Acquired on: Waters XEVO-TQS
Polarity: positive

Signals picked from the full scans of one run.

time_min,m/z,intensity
3.31,223.140,2.2e6
3.31,222.884,1.9e6
3.35,113.125,3.2e6
3.35,111.396,3.0e6
3.35,195.349,2.8e6
3.35,113.189,2.8e6
3.35,217.313,2.7e6
3.35,150.331,2.7e6
3.35,179.148,2.7e6
3.35,221.604,2.3e6
3.35,118.184,1.9e6
3.35,352.931,1.6e6
3.38,131.184,7.9e6
3.38,221.796,4.8e6
3.38,223.973,3.5e6
3.38,224.101,3.4e6
3.38,224.421,3.0e6
3.38,224.357,3.0e6
3.38,223.845,2.8e6
3.38,171.528,2.6e6
3.38,238.893,2.5e6
3.38,239.085,2.4e6
3.38,235.947,2.3e6
3.38,193.684,2.2e6
3.38,239.277,2.0e6
3.38,353.187,1.9e6
3.42,149.819,3.7e6
3.42,224.229,3.4e6
3.42,194.325,3.2e6
3.42,239.021,2.9e6
3.42,223.653,2.8e6
3.42,145.465,2.8e6
3.42,235.179,2.7e6
3.42,223.717,2.7e6
3.42,146.489,2.4e6
3.42,239.213,2.1e6
3.42,102.302,2.0e6
3.45,113.061,2.7e6
3.45,280.642,2.4e6
3.45,113.317,2.3e6
3.45,281.154,1.9e6
3.45,178.636,1.6e6
3.48,84.178,2.7e6
3.48,155.006,2.3e6
3.48,219.170,2.1e6
3.48,83.794,2.1e6
3.48,283.203,1.9e6
3.48,155.198,1.8e6
3.48,235.051,1.8e6
3.52,69.192,3.5e6
3.52,88.341,2.3e6
3.52,69.320,2.3e6
3.52,150.395,1.9e6
3.52,88.405,1.8e6
3.55,178.700,2.9e6
3.55,149.627,2.8e6
3.55,100.957,2.3e6
3.59,87.188,2.7e6
3.59,295.305,2.3e6
3.59,282.883,1.9e6
3.59,162.947,1.6e6
3.62,195.285,3.6e6
3.62,83.922,3.3e6
3.62,217.377,2.9e6
3.62,84.050,2.4e6
3.62,218.914,2.3e6
3.62,217.249,2.0e6
3.62,453.324,1.6e6
3.62,128.494,1.6e6
3.65,131.184,1.1e7
3.65,130.992,1.0e7
3.65,131.056,1.0e7
3.65,130.928,9.4e6
3.65,131.120,9.3e6
3.65,131.248,8.4e6
3.65,131.312,8.1e6
3.65,131.376,7.3e6
3.65,87.572,2.6e6
3.65,353.443,2.6e6
3.65,130.095,2.5e6
3.65,198.743,2.5e6
3.65,128.174,2.5e6
3.65,129.199,2.4e6
3.65,226.598,2.0e6
3.69,130.736,4.5e6
3.69,194.005,3.2e6
3.69,127.918,2.7e6
3.69,157.824,2.6e6
3.69,193.620,2.5e6
3.69,117.736,2.4e6
3.69,217.057,1.8e6
3.69,128.750,1.8e6
3.69,84.242,1.8e6
3.72,128.814,3.9e6
3.72,113.701,3.1e6
3.72,129.263,2.5e6
3.72,283.267,2.3e6
3.72,294.664,1.8e6
3.72,218.978,1.7e6
3.72,179.276,1.5e6
3.76,88.341,3.7e6
3.76,216.993,2.4e6
3.76,283.331,2.3e6
3.76,207.388,2.1e6
3.76,149.307,2.1e6
3.76,219.106,2.0e6
3.76,221.604,1.7e6
3.76,171.784,1.6e6
3.79,181.582,4.4e6
3.79,102.174,3.9e6
3.79,87.060,2.9e6
3.79,101.789,2.6e6
3.79,84.946,2.4e6
3.79,102.366,2.4e6
3.79,216.865,2.3e6
3.79,112.997,2.3e6
3.79,181.518,2.1e6
3.79,88.405,2.0e6
3.79,280.834,1.8e6
3.82,182.286,2.4e7
3.82,181.966,2.3e7
3.82,182.222,2.2e7
3.82,182.094,2.2e7
3.82,182.030,2.1e7
3.82,181.902,2.1e7
3.82,182.414,2.0e7
3.82,182.158,1.9e7
3.82,181.838,1.8e7
3.82,182.350,1.8e7
3.82,181.774,1.7e7
3.82,182.478,1.4e7
3.82,181.710,1.4e7
3.82,181.646,9.6e6
3.82,182.606,8.7e6
3.82,182.670,4.3e6
3.82,183.311,4.2e6
3.82,110.947,4.2e6
3.82,182.990,4.1e6
3.82,111.267,4.1e6
3.82,182.926,3.0e6
3.82,221.668,2.9e6
3.82,183.439,2.8e6
3.82,183.246,2.8e6
3.82,101.725,2.7e6
3.82,178.828,2.0e6
3.82,179.340,1.9e6
3.86,182.542,1.0e7
3.86,183.118,4.3e6
3.86,150.395,2.6e6
3.86,294.857,2.1e6
3.86,207.260,2.0e6
3.86,138.804,1.9e6
3.89,101.085,3.2e6
3.89,178.572,2.8e6
3.89,101.853,2.7e6
3.89,179.212,2.5e6
3.89,148.602,2.4e6
3.89,329.048,1.6e6
3.89,295.113,1.5e6
3.89,157.696,1.5e6
3.89,101.277,1.4e6
3.93,224.165,4.0e6
3.93,224.037,3.7e6
3.93,171.912,2.1e6
3.93,222.884,1.8e6
3.96,236.011,2.2e6
3.96,293.512,1.7e6
3.96,223.653,1.6e6
3.96,134.066,1.5e6
3.99,193.812,3.6e6
3.99,68.680,3.3e6
3.99,223.781,3.3e6
3.99,193.684,2.9e6
3.99,129.839,2.6e6
3.99,194.645,2.5e6
3.99,85.139,2.0e6
3.99,151.228,2.0e6
3.99,207.004,1.8e6
3.99,158.016,1.5e6
4.03,84.882,2.7e6
4.03,130.031,2.3e6
4.03,85.203,1.8e6
4.03,84.818,1.7e6
4.06,177.355,3.1e6
4.06,160.577,3.1e6
4.06,85.010,2.7e6
4.06,84.114,2.7e6
4.06,283.011,2.5e6
4.06,238.765,2.3e6
4.06,158.144,2.2e6
4.06,199.512,2.1e6
4.06,280.898,2.1e6
4.06,251.059,1.5e6
4.10,194.709,3.4e6
4.10,283.075,2.8e6
4.10,86.996,2.8e6
4.10,87.124,2.7e6
4.10,194.517,2.4e6
4.10,83.986,1.9e6
4.10,195.477,1.5e6
4.13,128.430,5.8e6
4.13,127.854,5.8e6
4.13,128.110,5.3e6
4.13,128.302,5.0e6
4.13,126.125,4.6e6
4.13,127.790,4.6e6
4.13,128.878,3.6e6
4.13,128.238,3.4e6
4.13,130.543,3.0e6
4.13,125.997,2.9e6
4.13,128.622,2.8e6
4.13,102.238,2.4e6
4.16,111.139,4.7e6
4.16,111.267,4.4e6
4.16,112.356,4.4e6
4.16,111.908,3.4e6
4.16,110.755,3.3e6
4.16,110.947,3.3e6
4.16,101.917,3.2e6
4.16,128.494,2.9e6
4.16,110.819,2.8e6
4.16,283.203,2.3e6
4.16,177.483,2.1e6
4.23,111.331,3.2e6
4.23,148.730,2.9e6
4.23,113.317,2.4e6
4.27,69.320,2.5e6
4.27,281.410,1.9e6
4.27,148.602,1.9e6
4.27,170.567,1.6e6
4.30,113.957,5.1e6
4.30,153.085,3.8e6
4.30,113.253,3.7e6
4.30,148.794,3.5e6
4.30,113.829,3.4e6
4.30,113.125,3.3e6
4.30,112.932,3.2e6
4.30,177.291,3.1e6
4.30,194.389,2.9e6
4.30,252.916,2.9e6
4.30,112.997,2.1e6
4.33,130.992,9.4e6
4.33,178.636,3.0e6
4.33,100.957,2.9e6
4.33,198.871,2.9e6
4.33,171.528,2.8e6
4.33,118.312,2.7e6
4.33,101.021,2.7e6
4.33,129.967,2.2e6
4.33,267.067,1.9e6
4.33,281.026,1.8e6
4.37,118.248,2.9e6
4.37,179.020,2.6e6
4.37,101.213,2.3e6
4.37,88.405,2.2e6
4.37,227.623,1.9e6
4.37,223.268,1.7e6
4.37,158.144,1.7e6
4.37,223.076,1.6e6
4.40,223.973,2.8e6
4.40,282.242,2.2e6
4.40,219.298,1.8e6
4.44,131.248,7.0e6
4.44,150.395,2.9e6
4.44,239.149,2.4e6
4.44,218.850,2.4e6
4.44,235.371,2.3e6
4.44,282.819,2.3e6
4.44,179.404,1.9e6
4.47,158.208,3.5e6
4.47,280.962,3.4e6
4.47,453.132,2.8e6
4.47,453.516,2.6e6
4.47,117.864,2.5e6
4.47,238.957,2.2e6
4.47,217.441,2.0e6
4.50,178.956,3.6e6
4.50,453.645,3.4e6
4.50,149.179,2.6e6
4.54,194.261,3.8e6
4.54,150.267,3.1e6
4.54,114.085,3.0e6
4.54,238.893,2.7e6
4.54,249.138,2.3e6
4.54,206.876,2.3e6
4.54,352.867,2.3e6
4.54,158.272,1.9e6
4.57,293.512,2.8e6
4.57,234.987,2.3e6
4.57,453.580,1.7e6
4.61,283.139,3.5e6
4.61,223.204,3.3e6
4.61,178.892,2.7e6
4.61,179.276,2.7e6
4.61,207.004,2.1e6
4.61,179.340,1.9e6
4.61,206.684,1.7e6
4.64,114.277,3.0e6
4.64,453.196,2.8e6
4.64,239.021,2.6e6
4.64,280.642,2.5e6
4.64,453.324,2.3e6
4.64,206.940,2.2e6
4.64,295.433,1.8e6
4.64,453.068,1.7e6
4.67,177.227,3.4e6
4.67,181.582,2.7e6
4.67,250.739,2.5e6
4.67,283.011,2.3e6
4.67,110.691,2.3e6
4.67,329.241,2.1e6
4.67,282.883,2.1e6
4.67,328.984,1.6e6
4.71,282.947,3.2e6
4.71,216.865,2.9e6
4.71,235.051,2.3e6
4.71,68.616,2.1e6
4.71,219.234,2.1e6
4.71,233.962,1.9e6
4.74,148.666,2.9e6
4.74,371.051,2.9e6
4.78,278.465,5.5e6
4.78,221.732,3.7e6
4.78,338.653,2.9e6
4.78,176.779,2.9e6
4.78,353.059,2.1e6
4.81,161.346,4.7e6
4.81,150.331,3.6e6
4.81,161.410,3.1e6
4.81,149.819,3.0e6
4.81,267.067,2.6e6
4.81,179.212,2.5e6
4.84,171.464,3.9e6
4.84,149.691,2.6e6
4.84,149.179,2.1e6
4.84,250.995,2.1e6
4.88,280.386,7.3e6
4.88,338.205,4.5e6
4.88,129.071,4.3e6
4.88,338.077,4.0e6
4.88,69.000,3.8e6
4.88,311.312,3.8e6
4.88,311.248,3.4e6
4.88,311.056,3.2e6
4.88,281.154,3.0e6
4.88,310.800,3.0e6
4.88,117.992,3.0e6
4.88,280.770,2.9e6
4.91,178.060,8.1e6
4.91,338.269,5.4e6
4.91,180.237,3.2e6
4.91,113.829,3.1e6
4.91,178.572,2.8e6
4.91,114.149,2.8e6
4.91,150.139,2.6e6
4.91,235.115,2.3e6
4.95,338.141,4.8e6
4.95,280.962,3.7e6
4.95,239.213,3.0e6
4.95,195.349,2.9e6
4.95,216.737,2.8e6
4.95,338.781,2.6e6
4.95,239.085,2.5e6
4.95,176.715,2.1e6
4.98,283.203,4.5e6
4.98,160.706,3.4e6
4.98,194.837,3.1e6
4.98,338.973,2.8e6
4.98,207.196,2.2e6
5.01,338.397,4.9e6
5.01,338.333,4.5e6
5.01,227.559,3.6e6
5.01,69.256,3.0e6
5.01,195.413,2.7e6
5.01,267.003,2.3e6
5.05,311.184,3.6e6
5.05,73.675,3.5e6
5.05,179.917,3.5e6
5.05,199.191,3.3e6
5.05,74.379,3.2e6
5.05,338.589,3.2e6
5.05,129.199,3.1e6
5.05,194.645,3.1e6
5.05,267.195,2.8e6
5.05,338.717,2.5e6
5.05,292.551,2.4e6
5.05,182.542,2.2e6
5.05,281.026,2.2e6
5.08,280.193,9.1e6
5.08,236.587,4.3e6
5.08,250.931,3.7e6
5.08,311.120,3.2e6
5.08,117.928,2.9e6
5.08,149.115,2.9e6
5.08,281.282,2.9e6
5.08,327.064,2.9e6
5.08,223.781,2.6e6
5.08,337.884,2.4e6
5.08,234.218,2.4e6
5.11,464.209,1.0e7
